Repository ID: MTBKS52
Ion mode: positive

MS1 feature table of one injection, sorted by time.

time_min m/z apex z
10.43 113.017 1.6e1 -
10.45 477.281 3.8e1 -
10.45 137.970 1.1e1 -
10.46 117.961 1.1e1 -
10.49 139.989 3.3e1 -
10.49 143.963 1.7e1 -
10.49 241.886 1.5e1 -
10.49 165.994 1.5e1 -
10.50 452.242 2.2e1 -
10.50 115.970 1.7e1 -
10.50 412.210 1.4e1 -
10.50 240.101 9.4e0 -
10.51 113.965 4.8e1 -
10.51 186.959 3.9e1 -
10.51 492.273 2.6e1 -
10.54 139.992 2.4e1 -
10.55 142.984 9.4e0 -
10.56 111.518 1.6e1 -
10.56 140.998 1.2e1 -
10.58 568.245 1.5e1 -
10.58 357.140 8.6e0 -
10.59 702.358 3.4e1 -
10.59 1043.034 3.0e1 -
10.59 571.242 2.8e1 -
10.59 498.307 2.5e1 -
10.60 673.304 4.6e1 -
10.60 243.213 4.4e1 -
10.60 569.249 3.3e1 -
10.60 1042.515 2.6e1 -
10.60 358.161 2.3e1 -
10.60 1044.523 2.3e1 2
10.60 1406.663 2.2e1 -
10.60 730.789 2.1e1 -
10.60 722.434 2.1e1 -
10.60 734.275 1.7e1 -
10.60 169.979 1.5e1 -
10.60 1371.764 1.5e1 -
10.60 112.519 1.4e1 -
10.60 1070.002 1.3e1 -
10.60 795.192 1.1e1 -
10.60 1382.232 9.1e0 -
10.60 1375.735 4.6e1 1
10.60 677.376 4.5e1 -
10.60 366.146 4.5e1 -
10.60 708.409 3.8e1 -
10.60 286.123 2.2e1 -
10.60 365.651 2.0e1 -
10.60 627.255 1.8e1 -
10.60 715.330 1.6e1 -
10.60 735.286 1.6e1 -
10.60 1408.676 1.0e1 -
10.60 768.296 1.0e1 -
10.60 473.086 1.0e1 -
10.60 471.262 1.0e1 -
10.61 336.261 4.2e1 -
10.61 309.207 2.7e1 -
10.61 678.392 2.1e1 -
10.61 285.120 2.1e1 -
10.61 269.180 1.7e1 -
10.61 674.321 1.5e1 -
10.61 229.143 1.4e1 -
10.61 651.249 1.1e1 -
10.62 733.300 4.4e1 -
10.62 779.301 1.9e1 -
10.62 772.309 1.4e1 -
10.63 595.296 3.8e1 -
10.63 263.234 1.1e1 -
10.66 468.299 1.6e1 -
10.67 304.301 1.7e1 -
10.67 111.981 1.5e1 -
10.67 112.961 1.0e1 -
10.68 141.962 4.8e1 -
10.69 159.965 8.6e0 -
10.70 143.963 1.6e1 -
10.71 154.993 1.6e1 -
10.71 117.958 1.3e1 -
10.71 731.303 9.1e0 -
10.72 128.952 3.6e1 -
10.73 145.956 1.0e1 -
10.75 186.962 3.2e1 -
10.75 169.979 1.3e1 -
10.76 520.333 2.5e1 -
10.76 140.995 1.6e1 -
10.80 182.991 1.6e1 -
10.81 139.991 3.8e1 -
10.81 111.521 2.6e1 -
10.81 100.011 1.0e1 -
10.82 186.958 3.1e1 -
10.82 117.961 1.0e1 -
10.84 141.964 4.7e1 -
10.84 139.989 3.3e1 -
10.84 143.965 2.0e1 -
10.84 241.884 1.8e1 -
10.86 223.991 9.5e0 -
10.87 113.013 1.2e1 -
10.87 112.960 1.0e1 -
10.90 113.017 1.6e1 -
10.92 128.956 2.3e1 -
10.95 169.983 1.0e1 -
10.96 279.228 2.1e1 -
10.98 348.138 2.4e1 -
10.98 184.989 2.3e1 -
10.99 331.137 2.4e1 -
10.99 143.961 2.3e1 -
11.00 115.966 2.5e1 -
11.00 159.971 1.1e1 -
11.02 128.952 2.9e1 -
11.02 241.886 1.5e1 -
11.03 117.962 9.1e0 -
11.04 111.987 1.6e1 -
11.08 368.152 1.8e1 -
11.08 154.993 1.7e1 -
11.08 732.299 1.0e1 -
11.09 128.951 2.3e1 -
11.09 337.277 1.5e1 -
11.09 139.990 3.9e1 -
11.09 355.289 2.3e1 -
11.11 559.180 1.5e1 1
11.11 661.381 1.4e1 -
11.12 263.239 1.0e1 -
11.13 141.964 4.4e1 -
11.13 1009.505 1.0e1 -
11.14 487.250 5.0e1 1
11.15 141.960 4.1e1 -
11.15 561.160 1.5e1 -
11.16 156.994 1.1e1 -
11.16 117.956 9.1e0 -
11.18 184.990 2.8e1 -
11.18 128.955 2.7e1 1
11.18 111.981 1.2e1 -
11.19 154.990 2.2e1 -
11.19 143.963 1.9e1 -
11.19 113.014 1.4e1 -
11.22 471.154 1.0e1 -
11.23 480.302 2.4e1 -
11.23 165.988 9.1e0 -
11.24 620.280 1.1e1 -
11.26 548.295 1.0e1 -
11.26 412.211 2.6e1 -
11.27 542.324 4.6e1 -
11.27 637.197 4.1e1 -
11.27 182.968 2.3e1 -
11.27 128.954 2.2e1 -
11.27 140.996 2.0e1 -
11.28 128.952 2.7e1 -
11.29 130.970 2.3e1 -
11.30 142.993 9.1e0 -
11.31 623.249 1.6e1 -
11.31 562.277 3.5e1 -
11.31 186.960 2.8e1 -
11.31 101.508 9.1e0 -
11.33 546.362 1.5e1 -
11.33 165.991 1.3e1 -
11.33 551.278 1.1e1 -
11.34 229.148 9.1e0 -
11.36 261.223 5.0e1 -
11.36 569.232 2.3e1 -
11.36 498.314 2.3e1 -
11.36 243.211 1.7e1 -
11.36 571.255 1.7e1 -
11.36 542.287 1.3e1 -
11.37 568.234 3.1e1 -
11.37 286.123 1.7e1 -
11.38 154.990 1.9e1 -
11.38 309.202 1.3e1 -
11.38 543.289 1.2e1 -
11.40 337.279 3.0e1 -
11.40 355.288 2.3e1 -
11.41 263.239 1.4e1 -
11.42 186.964 3.1e1 -
11.42 117.963 9.1e0 -
11.43 184.985 3.0e1 -
11.45 275.203 2.7e1 -
11.45 558.177 1.0e1 -
11.45 338.287 8.1e0 -
11.46 141.961 4.2e1 -
11.47 275.206 2.7e1 -
11.48 527.245 3.5e1 -
11.48 101.068 1.6e1 -
11.48 561.175 1.5e1 -
11.48 470.238 1.2e1 -
11.48 558.167 1.2e1 -
11.49 128.955 2.2e1 -
11.49 500.280 1.9e1 -
11.50 333.244 4.9e1 -
11.50 334.243 9.1e0 -
11.51 182.970 1.8e1 -
11.51 139.023 1.0e1 -
11.52 143.962 2.5e1 -
11.52 412.213 2.1e1 -
11.52 165.991 1.3e1 -
11.52 111.981 1.3e1 -
11.53 542.328 3.8e1 -
11.53 507.278 3.1e1 -
11.55 288.628 1.4e1 -
11.55 636.207 1.4e1 -
11.55 287.630 1.3e1 -
11.57 243.885 1.1e1 -
11.58 423.276 3.8e1 -
11.58 539.313 2.2e1 -
11.58 561.267 1.8e1 -
11.58 387.261 1.0e1 -
11.58 311.033 1.8e1 -
11.59 497.315 3.5e1 -
11.59 186.960 3.2e1 -
11.59 568.239 3.0e1 -
11.59 1051.617 1.4e1 -
11.59 570.232 1.4e1 -
11.59 309.025 1.2e1 -
11.59 140.955 9.1e0 -
11.60 601.265 2.2e1 -
11.60 269.177 1.4e1 -
11.60 498.310 1.4e1 -
11.60 169.974 1.3e1 -
11.61 543.283 2.0e1 -
11.61 112.965 8.2e0 -
11.62 635.199 3.4e1 -
11.62 405.269 1.7e1 -
11.62 637.194 1.4e1 -
11.62 543.773 1.3e1 -
11.63 115.964 2.6e1 -
11.63 515.315 1.7e1 -
11.64 142.964 9.1e0 -
11.64 112.520 1.5e1 -
11.66 338.279 2.3e1 -
11.66 223.993 1.0e1 -
11.67 619.285 4.2e1 1
11.68 140.999 1.8e1 -
11.69 154.989 2.0e1 -
11.69 653.240 1.5e1 -
11.70 143.961 2.7e1 -
11.70 117.960 1.3e1 -
11.71 130.971 1.7e1 -
11.72 113.965 4.8e1 -
11.72 619.292 4.5e1 -
11.72 184.987 3.4e1 -
11.72 169.981 1.4e1 -
11.73 241.888 1.5e1 -
11.73 139.021 8.1e0 -
11.74 141.989 2.5e1 -
11.74 186.956 1.8e1 -
11.74 580.292 1.2e1 -
11.75 117.956 9.0e0 -
11.76 280.241 1.8e1 -
11.76 165.993 1.7e1 -
11.76 159.965 1.0e1 -
11.78 280.235 1.8e1 -
11.79 144.988 8.7e0 -
11.80 169.977 1.1e1 -
11.80 1103.820 9.1e0 2
11.81 454.285 1.7e1 -
11.81 1103.559 9.1e0 -
11.81 111.987 9.1e0 -
11.82 184.986 3.7e1 -
11.82 140.995 1.9e1 -
11.83 140.998 1.7e1 -
11.83 100.012 1.0e1 -
11.85 112.966 1.1e1 -
11.86 165.988 1.5e1 -
11.86 241.888 1.7e1 -
11.87 128.951 2.6e1 -
11.87 130.967 2.3e1 -
11.87 313.908 1.1e1 -
11.88 143.963 3.1e1 -
11.88 258.880 8.1e0 -
11.90 154.993 1.4e1 -
11.91 186.959 3.3e1 -
11.91 113.015 2.1e1 -
11.91 145.955 1.5e1 -
11.91 507.267 1.5e1 -
11.92 336.261 1.4e1 -
11.97 141.961 4.9e1 -
11.97 433.240 3.4e1 -
11.98 261.220 8.7e0 -
11.99 140.993 2.1e1 -
12.00 112.520 1.6e1 -
12.00 415.227 1.3e1 -
12.00 165.989 9.7e0 -
12.00 144.988 9.1e0 -
12.02 112.968 9.9e0 -
12.02 424.367 1.1e1 -
12.03 331.288 1.8e1 -
12.04 446.326 9.3e0 -
12.05 440.368 1.1e1 -
12.05 145.962 1.1e1 -
12.06 184.987 3.7e1 -
12.06 115.963 3.4e1 -
12.06 445.316 2.5e1 -
12.06 223.990 1.7e1 -
12.07 357.263 4.6e1 -
12.07 401.294 4.3e1 -
12.07 143.961 2.5e1 -
12.07 677.380 2.2e1 -
12.07 489.344 1.6e1 -
12.07 117.956 1.3e1 -
12.08 401.288 3.6e1 -
12.08 182.975 2.4e1 -
12.08 261.226 1.0e1 -
12.12 154.974 1.6e1 -
12.12 111.983 1.0e1 -
12.13 165.987 2.0e1 -
12.13 223.995 1.4e1 -
12.14 130.967 1.5e1 -
12.15 278.181 9.1e0 -
12.16 156.990 9.8e0 -
12.17 433.249 1.4e1 -
12.18 514.312 9.1e0 -
12.18 161.104 8.7e0 -
12.19 140.956 1.1e1 -
12.19 110.018 3.5e1 -
12.19 518.326 2.1e1 -
12.19 415.226 9.6e0 -
12.19 336.256 9.1e0 -
12.20 158.966 4.3e1 -
12.20 223.987 1.3e1 -
12.22 579.290 2.6e1 -
12.22 145.957 1.6e1 -
12.23 143.962 2.9e1 -
12.24 158.963 4.5e1 -
12.24 243.891 1.3e1 -
12.25 128.954 1.9e1 -
12.26 117.962 1.7e1 -
12.26 130.968 1.4e1 -
12.26 169.977 1.1e1 -
12.30 184.985 4.2e1 -
12.30 100.012 1.6e1 -
12.30 140.997 2.5e1 -
12.31 186.965 3.6e1 -
12.31 101.510 9.1e0 -
12.32 223.990 1.8e1 -
12.34 243.885 1.9e1 -
12.34 137.968 1.3e1 -
12.35 100.014 1.3e1 -
12.37 143.964 3.1e1 -
12.38 433.236 1.5e1 -
12.39 130.968 1.4e1 -
12.39 101.071 1.3e1 -
12.39 140.956 1.2e1 -
12.39 178.990 1.0e1 -
12.40 101.506 9.1e0 -
12.40 165.988 1.9e1 -
12.40 284.923 1.0e1 -
12.41 143.962 4.1e1 -
12.42 313.906 1.0e1 -
12.42 140.949 8.2e0 -
12.44 415.224 8.5e0 -
12.45 100.012 1.6e1 -
12.46 141.985 2.9e1 -
12.46 433.240 1.5e1 -
12.47 145.958 1.5e1 -
12.47 284.911 1.1e1 -
12.48 144.978 8.2e0 -
12.49 112.520 1.9e1 -
12.49 142.991 1.5e1 -
12.50 130.969 1.6e1 -
12.51 140.963 1.1e1 -
12.51 156.995 1.0e1 -
12.51 101.007 1.0e1 -
12.51 128.952 1.8e1 -
12.51 125.964 1.3e1 -
12.53 165.988 2.5e1 -
12.53 241.889 2.0e1 -
12.54 523.359 3.2e1 -
12.55 243.892 1.5e1 -
12.56 301.142 3.3e1 -
12.57 141.959 3.8e1 -
12.57 163.994 1.0e1 -
12.58 149.024 3.5e1 -
12.58 165.992 1.9e1 -
12.58 335.266 1.2e1 -
12.59 149.027 3.3e1 -
12.59 223.987 1.6e1 -
12.59 284.910 1.2e1 -
12.61 141.984 3.6e1 -
12.61 115.966 3.0e1 -
12.62 313.912 1.1e1 -
12.62 140.954 1.3e1 -
12.63 100.013 1.3e1 -
12.66 141.964 3.2e1 -
12.66 154.970 1.6e1 -
12.66 178.990 9.1e0 -
12.68 130.971 1.3e1 -
12.68 184.987 4.4e1 -
12.68 243.891 1.9e1 -
12.69 145.960 2.0e1 -
12.70 223.991 2.2e1 -
12.70 241.888 1.9e1 -
12.72 113.965 3.8e1 -
12.72 141.988 2.5e1 -
12.73 112.968 1.1e1 -
12.74 156.990 1.3e1 -
12.74 130.966 1.1e1 -
12.75 113.014 1.8e1 -
12.75 125.964 1.1e1 -
12.76 165.987 1.7e1 -
12.79 154.972 2.0e1 -
12.79 245.875 1.5e1 -
12.80 101.509 1.0e1 -
12.81 143.961 3.8e1 -
12.81 130.970 1.0e1 -
